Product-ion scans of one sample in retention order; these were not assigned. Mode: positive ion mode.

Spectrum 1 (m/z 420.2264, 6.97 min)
127.155, 34; 130.081, 43; 146.099, 52; 149.023, 31; 222.223, 34; 275.162, 31; 337.265, 37; 338.274, 40; 341.193, 45; 360.253, 100; 361.251, 40; 413.218, 55; 418.286, 40

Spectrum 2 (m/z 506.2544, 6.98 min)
109.101, 19; 193.073, 20; 211.142, 19; 227.149, 19; 242.275, 15; 252.185, 32; 269.152, 16; 274.177, 17; 276.166, 17; 292.188, 100; 293.195, 15; 299.217, 17; 323.166, 15; 340.178, 41; 341.184, 20; 352.191, 18; 359.189, 16; 365.141, 17; 392.238, 49; 392.293, 15; 393.247, 27; 394.251, 15; 405.221, 16; 406.254, 51; 407.257, 23; 408.258, 19; 424.234, 21; 436.255, 17; 445.370, 15; 458.988, 16; 474.361, 15; 492.376, 15; 501.309, 16; 503.301, 16; 504.294, 16; 504.348, 17

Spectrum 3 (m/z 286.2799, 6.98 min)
95.097, 43; 111.045, 47; 111.124, 53; 139.963, 51; 141.026, 49; 141.990, 56; 147.111, 43; 153.021, 48; 175.058, 51; 177.048, 57; 180.036, 43; 185.028, 44; 196.064, 67; 199.068, 44; 200.068, 48; 220.926, 35; 240.260, 38; 244.056, 49; 245.092, 56; 245.980, 40; 255.109, 48; 256.153, 41; 259.164, 57; 265.094, 49; 266.129, 38; 267.146, 48; 268.086, 59; 268.303, 45; 284.329, 100

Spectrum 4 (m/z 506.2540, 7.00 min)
107.085, 6; 133.101, 6; 154.086, 6; 165.096, 6; 210.094, 7; 214.182, 7; 238.103, 7; 270.984, 6; 274.175, 8; 278.175, 10; 292.084, 7; 292.189, 100; 293.187, 18; 311.197, 9; 314.202, 7; 318.853, 7; 334.203, 6; 358.187, 10; 368.953, 7; 370.951, 6; 392.243, 47; 393.245, 21; 406.254, 93; 407.258, 12; 408.272, 7; 447.388, 6; 451.784, 8; 463.381, 8; 466.272, 6; 492.379, 9; 500.263, 8; 502.718, 7; 503.356, 6; 504.241, 8; 504.302, 13; 504.692, 8

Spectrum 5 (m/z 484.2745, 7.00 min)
117.077, 13; 129.151, 14; 137.141, 12; 141.168, 12; 169.931, 15; 170.157, 14; 216.124, 13; 224.203, 99; 225.205, 22; 230.137, 17; 243.013, 14; 251.169, 12; 252.134, 14; 252.195, 100; 252.236, 14; 253.198, 22; 302.157, 16; 330.189, 94; 331.195, 18; 332.191, 12; 352.249, 27; 353.249, 24; 355.204, 14; 358.176, 14; 366.264, 47; 366.321, 14; 380.282, 20; 420.290, 12; 424.300, 12; 438.049, 12; 464.263, 15; 470.310, 26; 471.319, 13; 481.255, 16; 482.285, 13; 482.517, 15

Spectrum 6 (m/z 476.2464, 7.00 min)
111.057, 26; 113.961, 32; 169.087, 25; 170.082, 34; 176.073, 30; 177.064, 39; 207.074, 39; 223.093, 22; 249.158, 32; 266.136, 100; 267.129, 25; 320.147, 30; 330.214, 46; 334.189, 34; 358.278, 37; 377.219, 27; 379.150, 26; 385.010, 29; 420.869, 29; 434.289, 31; 435.126, 30; 435.317, 26; 454.129, 27; 473.331, 25; 473.764, 30; 474.227, 41; 474.332, 19

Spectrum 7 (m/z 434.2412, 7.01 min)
133.105, 61; 135.992, 71; 136.917, 64; 138.054, 69; 165.165, 81; 173.021, 85; 202.145, 68; 280.988, 71; 295.974, 68; 321.234, 76; 360.235, 75; 367.201, 59; 367.270, 59; 370.231, 69; 374.262, 80; 413.368, 59; 417.220, 66; 431.390, 41; 431.440, 100; 432.300, 83

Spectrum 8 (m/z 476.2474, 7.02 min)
148.000, 28; 151.110, 25; 169.087, 74; 176.067, 85; 180.082, 27; 213.124, 35; 223.093, 29; 264.120, 28; 266.137, 100; 267.142, 27; 267.194, 33; 270.970, 24; 271.245, 29; 322.212, 32; 340.268, 24; 377.196, 42; 380.219, 35; 414.489, 26; 431.225, 24; 433.289, 28; 434.217, 27; 436.280, 26; 453.294, 29; 474.184, 28; 474.392, 24

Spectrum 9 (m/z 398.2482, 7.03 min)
110.074, 9; 128.078, 4; 130.086, 18; 131.093, 6; 149.135, 5; 191.189, 8; 206.081, 10; 209.187, 12; 227.211, 8; 252.207, 9; 291.031, 6; 299.162, 6; 301.150, 7; 322.351, 6; 323.280, 6; 338.269, 100; 338.838, 7; 339.274, 27; 355.140, 8; 356.288, 6; 357.141, 8; 366.248, 6; 380.200, 7; 396.125, 8; 396.276, 7

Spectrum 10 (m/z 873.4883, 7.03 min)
225.088, 7; 226.957, 5; 265.966, 5; 266.133, 12; 267.155, 6; 295.231, 6; 309.214, 6; 314.171, 6; 315.169, 7; 322.162, 6; 338.274, 7; 360.242, 5; 366.262, 6; 389.344, 5; 420.271, 21; 421.290, 6; 430.197, 6; 436.259, 6; 440.266, 7; 442.251, 7; 476.109, 6; 476.244, 6; 476.301, 100; 477.301, 31; 477.869, 5; 478.139, 6; 478.306, 8; 483.793, 6; 484.332, 6; 492.298, 6; 504.294, 6; 506.309, 10; 596.281, 11; 635.264, 6; 726.875, 6; 858.394, 6

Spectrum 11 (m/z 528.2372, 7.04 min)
111.087, 6; 133.085, 6; 151.161, 5; 191.181, 5; 227.203, 5; 238.183, 5; 246.143, 6; 260.109, 10; 274.183, 9; 278.248, 8; 288.193, 9; 314.172, 100; 315.172, 24; 316.176, 6; 325.104, 6; 332.184, 9; 389.293, 6; 390.247, 5; 396.299, 5; 414.225, 12; 415.226, 11; 420.275, 7; 428.236, 41; 429.241, 15; 433.211, 5; 445.311, 5; 460.280, 8; 466.104, 5; 468.296, 40; 469.294, 11; 485.212, 6; 508.327, 15; 509.314, 8; 525.295, 16; 526.392, 8; 526.437, 7

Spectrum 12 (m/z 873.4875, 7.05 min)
169.076, 6; 176.068, 10; 213.153, 7; 223.107, 6; 226.951, 7; 252.204, 7; 259.103, 7; 266.133, 9; 339.274, 5; 360.246, 6; 380.165, 6; 414.223, 6; 420.268, 19; 421.269, 12; 423.673, 6; 428.223, 6; 430.288, 7; 433.906, 5; 450.866, 5; 460.208, 7; 476.300, 100; 476.352, 9; 477.300, 40; 535.082, 7; 538.774, 6; 557.269, 5; 584.150, 6; 594.752, 6; 596.289, 6; 662.314, 6; 681.249, 6; 715.469, 6; 790.983, 8; 792.483, 6; 794.226, 7; 869.182, 6

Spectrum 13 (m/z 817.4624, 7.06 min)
121.065, 5; 130.088, 4; 179.873, 4; 195.121, 5; 195.179, 4; 243.938, 4; 254.322, 4; 275.198, 4; 306.118, 5; 314.166, 4; 317.954, 4; 334.181, 5; 344.173, 5; 360.250, 13; 367.330, 5; 388.265, 5; 411.977, 4; 420.273, 100; 421.231, 6; 421.276, 46; 422.273, 7; 444.837, 4; 467.372, 4; 476.306, 4; 522.264, 5; 522.310, 6; 523.279, 5; 529.300, 4; 544.275, 5; 582.261, 5; 604.452, 5; 607.258, 4; 636.438, 7; 664.235, 4; 752.425, 4; 815.491, 7

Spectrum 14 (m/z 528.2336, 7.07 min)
134.115, 4; 135.119, 4; 202.111, 4; 210.166, 4; 256.159, 4; 264.146, 4; 270.185, 6; 277.149, 5; 278.256, 5; 288.194, 8; 300.155, 6; 308.183, 4; 314.171, 100; 314.233, 4; 315.177, 25; 316.181, 5; 326.164, 7; 328.207, 4; 328.661, 5; 345.936, 4; 369.240, 6; 394.867, 5; 414.222, 7; 420.869, 4; 421.346, 5; 428.235, 26; 429.245, 10; 435.309, 5; 443.143, 4; 453.273, 4; 458.230, 4; 468.291, 12; 486.322, 5; 508.325, 10; 514.360, 4; 525.281, 12

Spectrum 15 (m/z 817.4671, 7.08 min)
109.103, 4; 118.082, 4; 179.178, 3; 332.176, 4; 338.124, 3; 360.252, 16; 362.261, 3; 376.126, 3; 389.132, 3; 408.319, 4; 414.227, 3; 416.395, 3; 419.284, 3; 420.270, 100; 421.273, 17; 422.279, 5; 423.282, 4; 446.269, 3; 455.330, 3; 456.264, 3; 503.329, 3; 528.286, 5; 528.356, 4; 585.815, 3; 596.277, 3; 597.268, 3; 599.497, 3; 632.254, 3; 636.484, 3; 642.904, 3; 664.302, 3; 734.809, 3; 787.345, 3; 815.409, 4; 815.494, 4; 815.547, 5

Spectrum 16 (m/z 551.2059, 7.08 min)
127.043, 34; 143.023, 52; 182.108, 30; 201.136, 41; 249.129, 34; 268.291, 27; 270.159, 35; 275.941, 32; 283.163, 33; 295.888, 30; 314.159, 29; 354.192, 29; 372.220, 28; 418.253, 41; 420.257, 34; 426.253, 31; 450.216, 34; 462.229, 27; 476.235, 31; 476.300, 29; 478.276, 30; 479.284, 50; 479.780, 42; 481.239, 29; 490.305, 27; 494.318, 27; 514.293, 47; 520.193, 39; 520.769, 27; 522.214, 28; 523.260, 66; 524.264, 29; 533.251, 100; 534.258, 53; 548.313, 57; 549.397, 31

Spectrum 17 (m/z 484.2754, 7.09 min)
116.068, 2; 127.147, 2; 167.143, 4; 210.188, 3; 212.132, 2; 212.193, 1; 224.201, 50; 225.205, 8; 226.209, 1; 230.139, 2; 236.199, 2; 237.206, 1; 238.181, 6; 239.182, 2; 252.197, 100; 253.199, 25; 256.189, 1; 264.194, 2; 265.198, 2; 270.212, 3; 330.192, 71; 331.192, 19; 344.204, 5; 345.213, 1; 352.247, 10; 353.253, 4; 364.248, 2; 366.263, 38; 367.266, 9; 384.270, 2; 420.272, 2; 438.324, 4; 440.338, 1; 466.313, 2; 482.256, 2; 482.311, 7

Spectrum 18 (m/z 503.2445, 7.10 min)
138.053, 1; 140.144, 1; 224.202, 2; 227.096, 1; 236.196, 1; 239.955, 1; 274.178, 5; 275.181, 1; 278.175, 2; 279.177, 2; 292.188, 48; 293.190, 5; 300.147, 1; 304.187, 4; 306.192, 1; 308.150, 2; 314.167, 1; 330.189, 3; 332.213, 2; 360.242, 1; 361.255, 1; 367.285, 1; 392.240, 34; 393.243, 4; 404.238, 6; 406.257, 100; 407.259, 10; 421.285, 1; 434.238, 1; 440.229, 2; 477.556, 1; 484.326, 8; 485.334, 5; 486.337, 2; 488.347, 1; 500.365, 1

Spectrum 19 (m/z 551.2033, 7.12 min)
150.129, 49; 160.040, 41; 197.124, 51; 207.191, 44; 223.119, 39; 227.209, 39; 229.193, 40; 230.134, 51; 274.180, 47; 301.133, 40; 306.237, 38; 331.256, 46; 346.202, 39; 349.267, 40; 389.234, 48; 392.254, 41; 394.223, 45; 414.874, 39; 420.273, 43; 420.334, 48; 434.873, 40; 436.183, 42; 457.315, 39; 476.300, 45; 505.225, 59; 506.280, 38; 506.315, 45; 508.273, 39; 523.271, 81; 526.716, 39; 527.492, 49; 531.246, 38; 536.984, 50; 543.277, 48; 548.315, 100; 549.314, 87

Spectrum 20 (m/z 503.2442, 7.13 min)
138.063, 3; 161.015, 2; 186.840, 2; 206.939, 2; 233.177, 3; 238.183, 2; 246.180, 3; 252.192, 2; 253.191, 2; 274.177, 6; 278.173, 12; 292.189, 41; 293.188, 7; 300.160, 3; 305.190, 2; 308.113, 2; 312.149, 2; 326.168, 2; 331.205, 2; 339.681, 2; 349.163, 2; 392.242, 28; 393.244, 5; 404.243, 4; 405.241, 3; 406.256, 100; 407.260, 18; 409.792, 2; 420.277, 2; 434.284, 3; 448.188, 2; 454.273, 3; 457.323, 2; 466.349, 3; 484.327, 9; 501.344, 3

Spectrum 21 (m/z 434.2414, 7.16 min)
116.069, 27; 149.029, 26; 153.161, 30; 163.988, 26; 176.967, 26; 185.023, 31; 195.127, 26; 223.063, 32; 232.983, 33; 277.216, 25; 286.111, 30; 292.132, 33; 296.810, 28; 338.231, 28; 346.195, 33; 348.989, 28; 349.044, 28; 365.264, 31; 374.267, 100; 375.259, 31; 385.851, 29; 387.850, 32; 392.302, 36; 397.343, 33; 400.327, 40; 409.152, 27; 413.170, 39; 415.373, 30; 418.274, 27; 418.835, 40; 431.385, 23; 432.239, 55; 432.282, 28; 432.317, 23; 432.327, 20; 432.396, 59

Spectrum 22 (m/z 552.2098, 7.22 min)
151.110, 61; 200.910, 51; 243.106, 51; 257.131, 59; 285.286, 46; 318.160, 50; 357.160, 59; 373.453, 46; 376.045, 60; 391.234, 61; 406.283, 59; 416.890, 46; 419.266, 44; 421.197, 49; 450.241, 50; 451.229, 54; 461.225, 96; 463.204, 100; 463.269, 51; 464.206, 45; 467.845, 46; 470.267, 51; 480.482, 50; 481.254, 56; 490.283, 54; 504.942, 48; 522.215, 44; 523.265, 67; 524.271, 44; 525.279, 55; 530.865, 54; 533.253, 45; 534.240, 51; 541.007, 46; 549.346, 93; 550.274, 57

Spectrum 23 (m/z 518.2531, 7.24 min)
116.080, 54; 153.124, 29; 165.093, 39; 184.106, 38; 218.940, 29; 220.934, 33; 222.193, 35; 223.068, 31; 234.235, 48; 246.139, 42; 280.161, 40; 290.171, 100; 293.988, 45; 299.189, 29; 302.868, 32; 313.274, 33; 333.297, 36; 346.998, 31; 373.176, 32; 383.095, 37; 391.163, 42; 404.241, 42; 404.304, 40; 406.290, 37; 423.222, 36; 433.686, 33; 448.996, 34; 449.181, 33; 458.144, 33; 475.883, 29; 479.291, 29; 484.261, 30; 497.449, 34; 508.394, 50; 511.818, 36; 516.267, 37

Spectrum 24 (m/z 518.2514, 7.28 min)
93.958, 34; 153.124, 34; 154.126, 37; 221.927, 37; 226.953, 42; 234.144, 34; 239.099, 32; 257.256, 28; 290.174, 60; 291.173, 30; 292.180, 46; 292.207, 40; 296.204, 45; 329.181, 28; 337.149, 36; 340.173, 33; 344.214, 35; 353.223, 34; 372.670, 39; 378.650, 41; 395.912, 32; 404.235, 100; 405.240, 63; 453.214, 34; 454.189, 28; 456.280, 39; 459.329, 31; 470.142, 34; 474.223, 30; 493.142, 37; 498.476, 35; 515.313, 32; 515.743, 36; 516.257, 30; 516.319, 35; 518.247, 48

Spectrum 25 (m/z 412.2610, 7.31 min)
97.103, 3; 107.083, 4; 114.050, 4; 116.069, 12; 119.048, 3; 125.095, 5; 125.133, 3; 149.135, 4; 163.151, 4; 211.133, 3; 219.215, 5; 227.045, 4; 237.219, 10; 238.226, 5; 255.241, 5; 272.148, 5; 277.156, 4; 299.252, 4; 320.255, 3; 323.166, 4; 334.269, 3; 341.374, 4; 352.140, 4; 352.287, 100; 353.290, 41; 354.292, 7; 355.227, 4; 368.747, 5; 371.163, 3; 372.159, 4; 375.336, 3; 388.266, 3; 393.320, 4; 409.305, 4; 410.243, 4; 410.328, 4

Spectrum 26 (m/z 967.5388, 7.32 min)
145.096, 5; 149.094, 5; 169.121, 5; 230.149, 4; 238.213, 14; 266.214, 12; 267.215, 7; 316.176, 42; 317.184, 7; 328.186, 5; 360.005, 5; 367.268, 7; 407.154, 5; 409.241, 5; 415.329, 4; 428.239, 8; 483.803, 4; 484.328, 100; 485.330, 36; 486.333, 15; 487.056, 4; 487.350, 5; 506.302, 10; 528.193, 4; 528.284, 15; 529.336, 5; 546.334, 5; 549.328, 4; 597.814, 4; 626.301, 6; 763.941, 4; 832.968, 4; 833.492, 6; 945.016, 4; 950.032, 4; 960.479, 4

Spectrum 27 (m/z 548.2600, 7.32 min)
161.142, 24; 169.103, 19; 176.074, 21; 177.107, 17; 188.093, 21; 210.082, 25; 224.131, 22; 241.109, 41; 248.135, 19; 267.208, 31; 302.205, 18; 303.217, 18; 305.204, 23; 308.162, 25; 324.140, 27; 328.186, 26; 328.918, 22; 336.141, 35; 338.155, 100; 339.167, 19; 345.156, 31; 346.193, 22; 363.156, 21; 376.239, 21; 401.223, 19; 421.194, 24; 423.293, 20; 461.230, 44; 463.220, 57; 469.129, 18; 486.340, 24; 505.262, 21; 507.289, 22; 523.271, 23; 533.244, 20; 546.244, 19

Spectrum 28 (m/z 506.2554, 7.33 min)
288.193, 8; 306.205, 79; 307.208, 17; 406.258, 100; 407.259, 32; 408.258, 4

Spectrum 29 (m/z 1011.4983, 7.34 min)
303.195, 3; 309.922, 3; 315.007, 2; 317.221, 3; 328.185, 10; 328.265, 2; 329.189, 10; 353.145, 3; 406.255, 5; 407.267, 4; 428.238, 100; 429.241, 38; 430.256, 7; 432.111, 2; 440.230, 3; 442.261, 2; 452.110, 2; 506.308, 23; 507.319, 7; 507.912, 3; 522.289, 2; 528.289, 70; 529.295, 15; 530.303, 3; 549.417, 3; 590.279, 3; 604.351, 3; 607.372, 4; 614.291, 3; 706.419, 3; 777.203, 3; 788.050, 2; 814.513, 3; 919.244, 3; 969.429, 2; 1007.932, 3

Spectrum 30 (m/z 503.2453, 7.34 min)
238.217, 1; 266.210, 1; 288.195, 3; 306.205, 32; 307.207, 2; 316.173, 2; 322.171, 2; 340.181, 1; 406.258, 100; 407.260, 16; 484.329, 9; 485.332, 2

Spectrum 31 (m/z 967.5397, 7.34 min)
182.082, 2; 226.946, 2; 238.218, 7; 239.216, 6; 266.211, 24; 267.213, 7; 316.177, 37; 317.172, 5; 325.331, 3; 350.891, 2; 366.264, 12; 367.263, 2; 368.289, 2; 384.276, 2; 427.961, 3; 428.237, 8; 429.250, 3; 440.230, 2; 470.315, 5; 476.345, 3; 484.198, 3; 484.243, 2; 484.327, 100; 485.330, 33; 485.398, 4; 486.328, 9; 486.421, 3; 488.599, 3; 506.314, 4; 528.285, 8; 561.317, 2; 590.236, 2; 597.283, 4; 721.791, 2; 832.205, 3; 902.904, 2

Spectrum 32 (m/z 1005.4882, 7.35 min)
249.872, 5; 270.127, 6; 322.165, 12; 322.216, 6; 328.183, 27; 340.179, 14; 358.193, 7; 422.231, 16; 428.237, 100; 429.238, 6; 440.232, 12; 441.232, 9; 492.282, 6; 506.307, 27; 506.375, 6; 507.307, 6; 522.279, 24; 523.517, 6; 524.284, 7; 528.290, 29; 529.290, 15; 530.322, 7; 534.255, 6; 541.301, 7; 552.425, 6; 594.225, 6; 596.264, 6; 597.271, 6; 705.440, 26; 706.440, 22; 707.420, 6; 805.497, 7; 806.503, 8; 905.545, 7; 986.364, 6; 992.591, 6

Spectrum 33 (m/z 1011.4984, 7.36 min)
241.215, 2; 283.050, 2; 313.723, 2; 324.140, 2; 328.186, 16; 330.186, 2; 359.183, 2; 367.240, 2; 397.066, 2; 426.234, 2; 428.238, 100; 428.342, 2; 429.240, 26; 430.242, 5; 431.238, 3; 434.271, 2; 440.226, 2; 446.245, 2; 456.262, 2; 460.184, 2; 464.230, 2; 465.311, 2; 484.333, 2; 506.308, 15; 507.310, 6; 524.387, 2; 528.292, 43; 529.293, 11; 530.302, 2; 556.402, 2; 660.372, 2; 662.403, 2; 692.462, 2; 911.552, 2; 1006.589, 3; 1007.599, 2

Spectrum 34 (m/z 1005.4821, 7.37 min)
140.109, 8; 322.169, 11; 323.176, 6; 328.185, 17; 340.181, 6; 346.195, 6; 406.256, 6; 408.714, 6; 422.218, 8; 422.725, 7; 426.254, 6; 428.241, 100; 429.239, 15; 440.229, 18; 441.251, 7; 475.317, 6; 506.308, 20; 507.309, 7; 520.317, 10; 521.321, 11; 522.283, 39; 523.288, 20; 524.285, 12; 528.170, 7; 528.289, 68; 529.298, 7; 544.272, 6; 571.383, 6; 591.300, 7; 664.294, 6; 705.434, 28; 706.437, 15; 801.242, 7; 805.492, 8; 806.487, 7; 905.536, 12

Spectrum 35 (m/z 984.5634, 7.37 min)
238.216, 1; 266.213, 2; 316.176, 2; 366.266, 2; 406.256, 5; 428.239, 2; 484.328, 11; 485.328, 5; 506.309, 100; 507.311, 18

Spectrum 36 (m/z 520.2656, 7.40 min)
138.054, 9; 199.097, 11; 230.159, 10; 243.125, 10; 254.203, 9; 264.141, 14; 274.187, 11; 292.188, 100; 292.232, 11; 293.193, 19; 300.138, 9; 306.284, 11; 313.276, 9; 322.170, 22; 331.176, 13; 340.180, 18; 351.835, 9; 355.134, 11; 383.873, 10; 406.257, 100; 407.257, 48; 408.259, 9; 421.156, 11; 422.229, 32; 439.151, 9; 440.223, 18; 456.257, 10; 458.228, 9; 474.325, 9; 479.190, 9; 490.352, 11; 498.482, 9; 500.310, 9; 506.215, 12; 517.367, 14; 518.299, 9

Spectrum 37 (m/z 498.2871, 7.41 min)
116.072, 28; 155.145, 9; 173.960, 11; 195.114, 11; 224.204, 37; 225.202, 21; 226.207, 9; 226.902, 9; 231.150, 9; 252.199, 100; 253.200, 21; 266.209, 15; 284.264, 9; 316.175, 13; 328.183, 9; 344.208, 51; 345.205, 49; 346.215, 9; 347.223, 9; 366.265, 32; 367.265, 24; 384.286, 9; 385.274, 10; 393.273, 9; 408.261, 10; 409.254, 9; 430.918, 9; 434.282, 8; 438.330, 8; 479.351, 12; 482.099, 8; 484.329, 93; 485.332, 38; 485.403, 8; 495.568, 9; 496.574, 8

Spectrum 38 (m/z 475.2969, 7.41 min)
144.094, 66; 166.975, 52; 193.154, 57; 198.093, 94; 200.016, 70; 210.222, 76; 239.085, 57; 254.955, 64; 270.975, 57; 293.209, 67; 323.175, 76; 383.012, 67; 388.326, 63; 393.348, 57; 410.841, 52; 415.329, 61; 416.284, 46; 416.343, 58; 417.347, 100; 418.348, 70; 436.362, 66; 454.157, 63; 473.317, 42

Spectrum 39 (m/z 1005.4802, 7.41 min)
158.963, 7; 247.087, 6; 278.318, 7; 291.134, 8; 322.163, 8; 328.183, 12; 340.173, 6; 341.173, 7; 372.030, 6; 406.245, 6; 407.261, 7; 422.210, 6; 428.238, 28; 429.241, 7; 440.226, 6; 475.364, 6; 506.306, 76; 507.307, 21; 508.348, 8; 520.323, 100; 520.455, 7; 521.331, 28; 522.328, 16; 528.287, 21; 529.299, 7; 559.321, 7; 597.300, 7; 615.264, 7; 647.213, 8; 693.825, 7; 705.432, 11; 706.475, 6; 758.296, 6; 840.302, 7; 958.941, 6; 1003.635, 8

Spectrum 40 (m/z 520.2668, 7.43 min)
246.185, 5; 274.181, 7; 292.190, 100; 293.194, 6; 294.194, 7; 406.256, 95; 407.261, 31; 408.262, 6; 440.250, 3; 459.316, 3; 517.334, 4; 518.364, 4

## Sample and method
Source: Cyanobacteria
Instrument: maXis
Preparation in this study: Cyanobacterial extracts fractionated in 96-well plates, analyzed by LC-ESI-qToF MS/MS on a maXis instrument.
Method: LC-ESI-qToF MS/MS, maXis
Title: Cyanobacteria
